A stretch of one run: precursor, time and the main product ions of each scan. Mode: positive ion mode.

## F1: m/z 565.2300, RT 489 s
TALL, 50-100%: 563.3712 | MEDIUM, 15-50%: 158.9635, 202.1323, 562.3918 | SHORT, 0-15%: 108.0808, 108.9121, 151.0054, 173.9764, 184.8978, 186.9495, 229.0859, 282.2702, 324.3711, 327.3315, 391.2814, 430.3390, 471.1291, 481.2309, 481.3182, 501.3235, 562.4658, 563.2637

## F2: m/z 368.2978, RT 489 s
TALL, 50-100%: 123.1183, 324.3347, 325.3217, 338.0474, 342.1766, 351.1664, 366.3005, 366.3652 | MEDIUM, 15-50%: 250.7396, 342.9908

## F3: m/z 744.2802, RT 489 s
TALL, 50-100%: 251.0930, 269.1021, 687.4847 | MEDIUM, 15-50%: 131.0873, 161.0989, 177.0921, 187.0735, 189.0952, 190.0948, 205.0868, 233.0769, 244.1341, 463.2242, 515.3260, 516.3341, 575.3531, 627.4641, 684.5070, 742.5189 | SHORT, 0-15%: 223.0909, 572.3872, 630.3920

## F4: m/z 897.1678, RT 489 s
TALL, 50-100%: 163.1123, 563.2244 | MEDIUM, 15-50%: 107.0503, 164.1168, 205.1215, 217.0999, 226.9521, 284.8383, 288.1532, 307.1076, 376.2017, 417.1960, 514.2486, 532.3087, 554.3576, 564.2252, 619.2795, 620.2845, 675.3586, 676.3523, 711.2779, 729.5685

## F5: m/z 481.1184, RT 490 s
TALL, 50-100%: 156.2005, 158.9963, 160.0093, 187.9200, 200.8631, 244.8941, 275.1187, 285.8578, 313.0030, 359.8282, 393.2061, 434.4747, 438.1914, 440.2812, 441.2673, 452.7292, 478.3245, 478.8034, 478.9471 | MEDIUM, 15-50%: 213.1434, 402.8507, 459.1506

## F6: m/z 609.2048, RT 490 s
TALL, 50-100%: 135.0026, 184.8872, 200.9478, 242.9110, 244.9408, 254.2888, 275.0229, 283.2636, 284.2751, 300.3069, 301.2043, 311.3011, 344.3273, 409.0944, 476.1115, 477.3152, 551.0371, 576.8795, 577.3576, 606.8770, 607.2361, 607.4274

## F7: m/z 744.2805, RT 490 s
TALL, 50-100%: 251.0916, 269.1037 | MEDIUM, 15-50%: 177.0911, 187.0740, 200.1407, 205.0896, 215.0740, 223.1009, 233.0815, 234.1409, 262.1465, 270.1114, 294.1991, 403.2120, 463.2304, 515.3334, 572.3954, 575.3505, 630.4008, 682.4741, 687.4809, 742.5243

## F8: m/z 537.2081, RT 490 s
TALL, 50-100%: 149.9727, 184.8848, 191.0927, 199.9869, 220.1149, 221.1348, 227.0067, 282.2820, 303.8143, 316.0880, 349.8744, 363.7956, 364.7870, 418.3159, 450.2215, 453.1104, 469.3480, 534.3280, 534.9492, 535.3163 | MEDIUM, 15-50%: 325.0714, 487.3245

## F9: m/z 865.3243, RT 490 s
TALL, 50-100%: 172.1128, 226.9467, 297.1353, 367.1515, 371.1628, 448.8585, 501.3740, 577.8168, 665.5523, 801.5159, 831.1836, 862.5920, 863.5792 | MEDIUM, 15-50%: 181.0888, 228.7433, 243.0692, 315.1899, 330.1832, 463.3181, 526.2571, 526.8240, 861.5633

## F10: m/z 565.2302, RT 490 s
TALL, 50-100%: 563.3762 | MEDIUM, 15-50%: 169.0818, 216.0033, 226.9518, 299.2903, 303.1487, 309.3230, 520.5927, 527.0381, 532.3332, 561.4114, 563.0150 | SHORT, 0-15%: 109.0787, 158.9663, 270.3233, 281.2998, 282.2820, 363.2833, 453.1232, 560.7599, 562.3779, 562.3991

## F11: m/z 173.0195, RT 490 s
TALL, 50-100%: 159.0956, 160.0988 | MEDIUM, 15-50%: 107.8516, 117.0774, 128.0700, 130.0676, 144.0778, 145.0829, 146.0939, 148.1967, 154.0612, 156.0815, 157.0768, 160.1201, 170.0952, 171.0986 | SHORT, 0-15%: 112.0103, 131.9390

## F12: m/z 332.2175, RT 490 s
TALL, 50-100%: 240.2663 | MEDIUM, 15-50%: 158.0991, 284.1141, 290.2287, 301.1734, 319.1242

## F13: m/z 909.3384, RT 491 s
TALL, 50-100%: 159.8582, 226.9501, 267.1455, 276.1364, 326.9688, 523.3654, 572.3873, 748.5997, 906.6379 | MEDIUM, 15-50%: 119.0844, 158.9701, 177.1175, 283.2626, 300.1793, 362.9405, 430.9308, 447.3376, 478.3197, 491.1368, 507.1258, 544.9292, 705.5114

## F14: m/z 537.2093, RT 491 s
TALL, 50-100%: 111.0644, 129.9919, 155.0707, 329.2400, 353.1357, 356.3857, 367.1095, 369.2022, 371.1628, 372.1681, 437.2503, 457.3399, 482.2938, 535.3484 | MEDIUM, 15-50%: 182.9011, 185.8956, 274.7963, 285.8040, 299.1560, 329.1786, 368.0978, 534.3519

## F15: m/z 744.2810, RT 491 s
TALL, 50-100%: 233.0801, 251.0927, 269.1022, 515.3290 | MEDIUM, 15-50%: 177.0954, 187.0747, 205.0833, 216.1248, 252.0898, 265.9633, 308.1500, 463.2309, 572.3898, 573.4033, 575.3721, 575.4081, 627.4565, 630.4089, 684.5095, 687.4750, 742.5166, 742.5324

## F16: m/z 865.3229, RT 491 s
TALL, 50-100%: 133.9331, 172.1154, 226.9482, 242.8490, 252.8974, 268.0278, 270.9908, 312.3026, 316.8776, 347.7891, 372.1527, 402.1599, 463.3223, 465.2693, 473.0907, 491.8251, 519.3627, 689.4016, 689.4485, 782.4805, 842.8089, 862.6160

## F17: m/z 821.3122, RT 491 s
TALL, 50-100%: 132.9835, 209.0373, 226.9548, 233.1743, 277.1460, 281.9410, 329.2364, 344.2387, 371.1704, 385.2275, 399.1760, 430.9143, 477.3201, 625.2990, 679.1972, 689.4642, 793.0549, 804.8235, 810.3833, 818.5584, 818.9001, 819.5364

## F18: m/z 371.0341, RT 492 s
TALL, 50-100%: 176.1045, 219.0856, 244.9439, 324.3254, 368.4259, 369.4266 | MEDIUM, 15-50%: 172.8996, 227.9944, 282.2787, 283.2626, 325.3405

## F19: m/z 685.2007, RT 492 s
TALL, 50-100%: 158.9586, 226.9587, 651.9188, 682.6976 | MEDIUM, 15-50%: 133.0661, 165.0917, 175.9616, 191.0652, 211.1692, 269.2478, 272.1655, 283.2492, 371.1743, 381.2806, 397.0951, 466.8118, 516.5137, 559.4505, 620.4064, 651.4107, 667.9934, 683.4575

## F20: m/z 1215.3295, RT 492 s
TALL, 50-100%: 158.9662, 176.0437, 225.0528, 226.9504, 355.0776, 359.0131, 362.9287, 420.8647, 605.8930, 1088.7463, 1149.6034 | MEDIUM, 15-50%: 206.8475, 299.8932, 329.9590, 371.0861, 383.1210, 412.7537, 545.0453, 676.0679, 717.4293, 956.0908, 1130.7261

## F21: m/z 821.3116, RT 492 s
TALL, 50-100%: 158.9684, 216.1317, 226.9477, 276.1293, 296.8982, 301.2073, 313.1926, 477.3250, 565.4087, 655.5001, 716.4849, 799.5235, 818.5668 | MEDIUM, 15-50%: 95.0598, 283.2689, 329.2503, 396.9121, 451.2095, 540.8707, 551.8494, 685.5597, 818.6339

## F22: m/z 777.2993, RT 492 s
TALL, 50-100%: 775.5307 | MEDIUM, 15-50%: 107.9672, 129.9869, 158.9639, 167.9834, 199.0027, 265.0931, 321.0179, 352.8023, 372.1674, 381.1401, 492.2658, 493.1273, 519.3846, 551.2889, 585.3610, 610.8157, 634.2733, 683.4456, 693.3253, 746.3241, 774.1174

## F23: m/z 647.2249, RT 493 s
TALL, 50-100%: 208.1315, 211.0532, 252.0621, 364.1785, 474.2896, 475.3095, 607.3480, 607.3823, 645.4842 | MEDIUM, 15-50%: 109.8469, 121.0163, 138.0688, 147.0358, 149.0651, 153.0052, 156.1355, 172.0211, 212.0635, 319.1951, 391.3126, 614.9742, 638.0533

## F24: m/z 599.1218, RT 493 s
TALL, 50-100%: 108.0789, 124.8981, 130.1072, 158.9609, 179.1093, 195.1192, 226.9485, 259.1194, 312.3092, 329.2286, 340.3522, 344.8921, 365.2275, 382.3300, 413.2222, 446.1632, 447.2738, 460.8060, 531.2584, 556.4690, 567.3102, 595.4147

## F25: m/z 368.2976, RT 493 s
TALL, 50-100%: 156.1355, 171.1166, 184.8880, 191.1364, 200.2230, 219.2768, 299.1762, 324.3176, 325.3329, 333.2675, 337.1994, 341.1985, 366.2019 | MEDIUM, 15-50%: 351.1668

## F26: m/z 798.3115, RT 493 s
TALL, 50-100%: 197.9736, 216.9312, 223.8895, 226.9593, 270.0284, 309.1097, 326.8135, 466.9224, 585.3032, 592.0879, 686.4520, 795.5529, 796.5474 | MEDIUM, 15-50%: 154.0609, 227.0843, 384.0130, 462.1956, 557.3379, 566.4289, 624.3776, 757.0026, 794.5676

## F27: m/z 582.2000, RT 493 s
TALL, 50-100%: 113.8459, 115.1151, 117.0923, 140.9650, 158.9622, 181.0697, 200.8600, 203.0038, 226.9508, 243.1278, 252.8717, 281.1792, 283.2689, 285.8675, 358.3040, 435.2709, 481.3188, 516.2913, 538.4618, 572.4891, 579.9372, 580.5187

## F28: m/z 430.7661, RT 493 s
TALL, 50-100%: 158.9609, 311.2963 | MEDIUM, 15-50%: 144.0799, 184.8900, 229.0802, 244.0472, 278.1437, 312.2213, 312.2846, 371.1545, 428.3106, 428.4342 | SHORT, 0-15%: 200.1189, 414.2545

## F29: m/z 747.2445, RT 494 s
TALL, 50-100%: 251.0938, 269.1012, 745.5493 | MEDIUM, 15-50%: 159.0802, 187.0738, 189.0878, 205.0838, 215.0686, 233.0799, 252.0976, 270.1059, 308.1556, 348.1393, 403.2040, 463.2338, 515.3307, 575.3577, 627.4533, 684.5173, 687.4735, 709.3790, 744.5308

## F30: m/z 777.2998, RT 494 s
TALL, 50-100%: 371.1482, 775.5356 | MEDIUM, 15-50%: 156.9447, 158.9607, 200.9501, 218.9142, 221.9726, 247.0659, 258.1493, 265.9708, 267.0854, 282.9638, 304.9698, 306.1388, 357.1555, 399.7558, 458.7315, 505.0336, 507.5234, 533.2874, 603.3466, 645.3617

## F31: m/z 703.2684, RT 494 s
TALL, 50-100%: 183.0945, 226.9474, 226.9911, 229.1703, 346.7904, 405.1643, 462.2465, 479.2618, 480.2638, 521.3999, 565.4293, 576.3379, 591.3893, 591.4530, 592.3914, 699.8696, 701.4041 | MEDIUM, 15-50%: 252.8651, 367.1403, 421.2998, 590.7175, 592.3512

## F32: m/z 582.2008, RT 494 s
TALL, 50-100%: 107.9712, 120.8782, 174.9359, 216.0993, 223.0503, 223.9310, 226.9558, 227.1175, 242.9228, 287.1811, 309.2739, 348.8691, 371.1848, 375.1988, 405.1378, 408.7794, 441.3079, 496.3051, 573.4009, 576.9353, 578.8635, 579.5197

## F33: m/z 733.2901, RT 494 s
TALL, 50-100%: 107.9629, 135.0036, 158.9597, 175.8532, 191.9295, 212.1212, 213.8233, 216.9281, 222.1179, 226.9405, 293.1697, 322.8567, 329.2484, 343.1788, 396.1943, 397.7885, 524.8960, 572.8929, 606.5775, 730.5163, 730.7088, 731.2523

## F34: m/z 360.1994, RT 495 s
TALL, 50-100%: 191.9102, 226.1643, 258.0725, 295.0899, 305.1124, 331.0871 | MEDIUM, 15-50%: 158.9632, 172.2090, 269.0773, 278.1966, 317.1000, 347.1167 | SHORT, 0-15%: 268.7314

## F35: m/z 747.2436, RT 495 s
TALL, 50-100%: 251.0912, 413.2674, 744.5312, 745.5444 | MEDIUM, 15-50%: 131.0851, 187.0751, 189.0927, 205.0869, 216.1442, 223.0973, 233.0812, 252.1014, 269.1036, 515.3355, 516.3316, 572.4009, 575.3546, 684.5076, 685.5270, 687.4609, 688.4763, 709.3746

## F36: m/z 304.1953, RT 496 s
TALL, 50-100%: 212.2373 | MEDIUM, 15-50%: 107.0859, 191.2408, 213.2475, 241.9684, 246.1253 | SHORT, 0-15%: 285.1678

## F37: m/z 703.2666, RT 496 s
TALL, 50-100%: 226.9513, 591.3772 | MEDIUM, 15-50%: 130.0685, 193.0893, 227.2041, 265.9573, 312.2984, 313.1889, 360.3262, 361.3147, 362.3332, 362.9411, 363.3318, 366.1445, 382.1274, 479.2464, 480.2677, 548.3807, 575.4306, 592.3963, 671.4737, 701.4905

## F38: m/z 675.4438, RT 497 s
TALL, 50-100%: 338.3403 | MEDIUM, 15-50%: 149.1324, 163.1457, 303.2998, 321.3167, 322.3188, 339.3433 | SHORT, 0-15%: 111.1154, 122.1045, 123.1175, 124.1273, 128.1071, 137.1332, 142.1212, 156.1348, 165.1551, 170.1540, 181.1525, 226.2102, 240.2286, 296.2989, 643.4127

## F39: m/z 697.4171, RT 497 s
TALL, 50-100%: 360.3208 | MEDIUM, 15-50%: 361.3273 | SHORT, 0-15%: 127.9368, 156.9546, 158.9621, 212.0342, 216.9280, 251.0738, 253.1246, 282.6926, 311.2967, 325.3611, 344.7401, 349.8659, 360.9228, 365.1196, 385.2296, 590.9835, 625.4166, 653.3158, 654.3119, 655.3168

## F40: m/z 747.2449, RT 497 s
TALL, 50-100%: 251.0910, 744.5407, 745.5341 | MEDIUM, 15-50%: 151.0568, 161.0991, 205.0873, 223.1048, 233.0828, 234.1448, 252.0999, 262.1425, 269.0970, 308.1557, 331.1486, 413.2601, 460.2715, 572.4044, 632.4042, 684.4938, 684.5300, 687.4814, 709.3743

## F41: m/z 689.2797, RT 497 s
TALL, 50-100%: 133.0864, 158.9607, 172.1149, 205.1127, 226.9494, 237.0983, 280.9019, 309.1443, 322.3204, 351.2634, 384.1374, 453.9738, 505.7538, 604.7846, 615.3931, 620.4047, 621.4107, 637.3041, 653.3177, 686.4372, 686.9039, 687.4534

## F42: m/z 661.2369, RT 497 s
TALL, 50-100%: 179.0694, 225.0777, 253.8725, 549.3435 | MEDIUM, 15-50%: 130.1638, 134.0802, 151.0716, 153.1333, 179.0972, 180.0719, 197.0866, 249.1569, 307.2401, 309.2738, 367.1656, 437.2213, 471.1129, 489.3119, 546.3828, 551.3402, 575.3444, 601.4495

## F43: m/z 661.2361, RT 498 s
TALL, 50-100%: 225.0742, 549.3428 | MEDIUM, 15-50%: 107.0859, 121.0296, 151.0769, 152.0836, 179.0134, 179.0702, 184.8863, 197.0790, 207.0663, 262.3265, 347.3098, 377.1994, 388.8329, 437.2166, 488.2950, 489.3051, 550.3366, 601.4437, 614.0416, 658.5215

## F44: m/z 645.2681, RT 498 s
TALL, 50-100%: 116.0522, 121.0118, 161.1110, 216.9224, 371.1578, 605.2209, 642.4211, 643.0500, 643.4985 | MEDIUM, 15-50%: 122.1046, 137.0065, 193.0507, 195.0663, 278.1503, 327.2094, 375.3186, 383.4437, 391.2991, 393.3198, 535.3304, 556.4783, 588.0267

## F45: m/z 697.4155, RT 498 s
TALL, 50-100%: 360.3212 | MEDIUM, 15-50%: 311.2911, 361.3292, 637.2744, 653.3149, 654.3248, 655.3221 | SHORT, 0-15%: 184.9901, 211.1225, 280.8321, 302.9437, 312.2942, 318.0543, 329.9801, 362.3462, 371.1582, 469.1962, 493.2641, 493.3835, 513.3018, 519.3618, 694.5075

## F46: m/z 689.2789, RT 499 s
TALL, 50-100%: 653.3186, 686.4462, 687.4539 | MEDIUM, 15-50%: 115.1086, 129.9846, 146.0936, 164.0803, 177.1119, 265.9655, 380.6778, 415.2353, 488.7878, 504.2962, 504.4393, 532.3414, 578.3612, 621.4040, 626.4680, 638.8326, 685.5178, 686.9320, 687.4952

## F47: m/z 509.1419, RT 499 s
TALL, 50-100%: 127.1210, 129.9914, 155.0134, 184.8872, 268.3011, 283.2721, 286.0414, 336.8120, 357.1557, 371.1659, 410.9999, 471.1209, 491.2153, 506.3294, 507.2324, 507.2638, 507.3118 | MEDIUM, 15-50%: 236.9760, 334.1363, 407.4409, 473.0928, 506.2513

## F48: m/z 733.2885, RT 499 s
TALL, 50-100%: 107.9630, 108.0809, 158.9673, 197.1148, 216.9195, 226.9486, 235.1169, 302.1232, 326.1697, 392.2903, 395.2444, 405.3024, 437.9698, 479.3427, 536.3071, 550.3308, 551.3538, 628.4322, 661.4543, 664.9520, 729.5209, 731.5686

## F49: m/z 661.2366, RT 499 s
TALL, 50-100%: 225.0750, 549.3418 | MEDIUM, 15-50%: 151.0719, 184.8838, 197.0805, 207.0657, 208.0685, 252.8699, 325.0891, 437.2119, 489.3217, 550.3403, 601.4373 | SHORT, 0-15%: 114.9444, 124.9783, 133.0623, 200.8658, 506.5922, 549.2441, 551.3535, 564.6214, 657.8723

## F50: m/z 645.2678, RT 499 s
TALL, 50-100%: 121.0147, 642.9260 | MEDIUM, 15-50%: 123.0081, 131.0693, 153.0031, 154.0586, 171.0164, 240.9627, 258.2553, 317.9056, 374.3056, 391.3052, 423.2064, 431.2322, 443.7664, 475.2936, 577.3715, 587.4295, 602.0090, 642.4351, 643.4467, 643.5707

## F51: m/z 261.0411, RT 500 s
TALL, 50-100%: 129.0719, 160.1124, 189.1496, 207.0850, 232.0965, 234.1051, 244.1174, 245.0964 | SHORT, 0-15%: 156.8926

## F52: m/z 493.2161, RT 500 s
TALL, 50-100%: 381.2645 | MEDIUM, 15-50%: 127.1414, 142.0542, 172.1205, 191.1091, 201.0069, 204.0972, 216.7908, 219.0972, 269.1280, 274.7851, 285.8105, 318.8253, 330.0203, 336.1115, 357.1449, 367.1969, 377.0175, 382.2682, 383.2610, 435.7655, 491.3438

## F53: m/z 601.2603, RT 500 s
TALL, 50-100%: 226.9526, 598.3962 | MEDIUM, 15-50%: 145.1044, 158.9635, 208.1059, 244.8347, 245.0714, 250.9167, 278.1639, 328.1681, 330.9900, 365.2140, 461.3919, 506.5698, 533.3251, 534.2816, 554.8931, 566.3252, 598.7028, 598.8972, 599.3531, 599.4534

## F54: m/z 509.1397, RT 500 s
TALL, 50-100%: 129.9847, 142.0613, 162.1360, 169.0842, 287.1512, 352.2122, 360.3264, 371.1627, 372.1641, 458.6940, 506.3304 | MEDIUM, 15-50%: 175.0100, 184.8901, 260.8814, 295.8021, 298.1446, 318.7934, 328.1933, 376.2141, 389.2220, 463.3091, 507.3391

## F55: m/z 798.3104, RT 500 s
TALL, 50-100%: 159.9714, 381.2959, 795.5483 | MEDIUM, 15-50%: 118.9975, 228.9629, 252.8751, 332.8464, 369.8983, 388.1273, 480.1632, 523.4980, 524.3636, 549.3561, 574.3423, 661.4490, 662.4747, 686.4599, 687.2028, 687.4441, 689.4585, 795.4958, 795.6825

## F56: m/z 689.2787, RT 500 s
TALL, 50-100%: 159.0664, 309.2858, 621.4177, 686.4391 | MEDIUM, 15-50%: 97.8531, 108.0976, 122.0938, 158.9610, 168.0713, 174.9363, 216.9226, 226.9484, 281.9475, 306.2613, 349.2639, 448.2175, 483.3517, 518.5145, 556.1597, 592.1029, 648.3762, 686.9366

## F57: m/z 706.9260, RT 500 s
TALL, 50-100%: 123.9480, 142.8738, 184.8793, 265.1809, 300.7828, 301.2075, 310.8410, 317.6821, 321.2501, 342.0154, 355.0604, 356.0887, 371.1778, 372.1025, 504.2343, 592.4032, 618.4346, 645.5362, 661.4472, 700.1132, 703.5056, 704.4539

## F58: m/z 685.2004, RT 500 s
TALL, 50-100%: 119.0800, 121.1040, 158.9622, 226.9504, 238.0222, 250.1732, 280.1394, 306.1463, 311.9297, 332.1061, 341.0223, 349.3308, 353.1167, 362.9300, 379.3242, 501.1864, 516.5359, 567.8323, 573.4710, 621.5516, 625.2786, 682.4008

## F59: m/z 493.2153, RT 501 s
TALL, 50-100%: 269.1319, 381.2593 | MEDIUM, 15-50%: 100.9142, 134.9966, 158.9631, 161.0705, 179.0344, 232.0898, 251.0768, 278.8008, 288.7952, 290.9062, 381.8002, 382.2637, 427.2724, 435.2410, 453.2910, 453.3193, 455.3145, 459.0850, 490.3189, 491.3468

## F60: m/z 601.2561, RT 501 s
TALL, 50-100%: 158.9616, 328.1635, 511.3413, 541.6660, 555.1119, 590.3252, 599.3999 | MEDIUM, 15-50%: 194.9965, 226.9459, 252.8870, 260.7071, 261.0350, 301.9809, 368.0583, 378.7187, 442.7009, 457.9130, 505.3463, 505.6058, 567.8971, 598.3946, 598.8972

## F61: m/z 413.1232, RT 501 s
TALL, 50-100%: 107.9649, 128.1416, 189.0205, 227.1229, 270.2209, 283.9420, 297.2750, 332.2975, 347.2202, 371.1653, 384.4648, 399.1746 | MEDIUM, 15-50%: 140.9836, 219.0995, 248.9871, 251.0011, 293.0419, 396.1979, 409.6930 | SHORT, 0-15%: 165.2036, 223.0471, 281.3488

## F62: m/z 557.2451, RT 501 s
TALL, 50-100%: 184.8932, 223.0976, 542.9730, 554.3578, 554.8690 | MEDIUM, 15-50%: 123.0519, 226.9519, 245.2297, 270.9772, 274.8899, 357.1326, 359.8797, 362.2093, 369.2200, 376.2014, 390.2189, 481.1345, 513.3730, 553.8887, 554.4462, 555.2151, 555.3671

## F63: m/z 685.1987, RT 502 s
TALL, 50-100%: 139.0713, 158.9631, 163.0745, 226.9609, 269.2174, 297.2828, 321.2848, 329.2460, 371.1638, 412.1055, 642.4131, 683.4346 | MEDIUM, 15-50%: 150.0432, 206.9584, 285.1204, 297.2704, 312.2875, 497.3516, 513.3414, 597.3480, 683.6160, 683.6940

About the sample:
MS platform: maXis
Sample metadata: run type: standard; method: Bruker maXis qTOF, positive ESI, C18 reversed phase LC-MS/MS; material: natural product library compound MLS001140850
Title: NIH Natural Products Library
Repository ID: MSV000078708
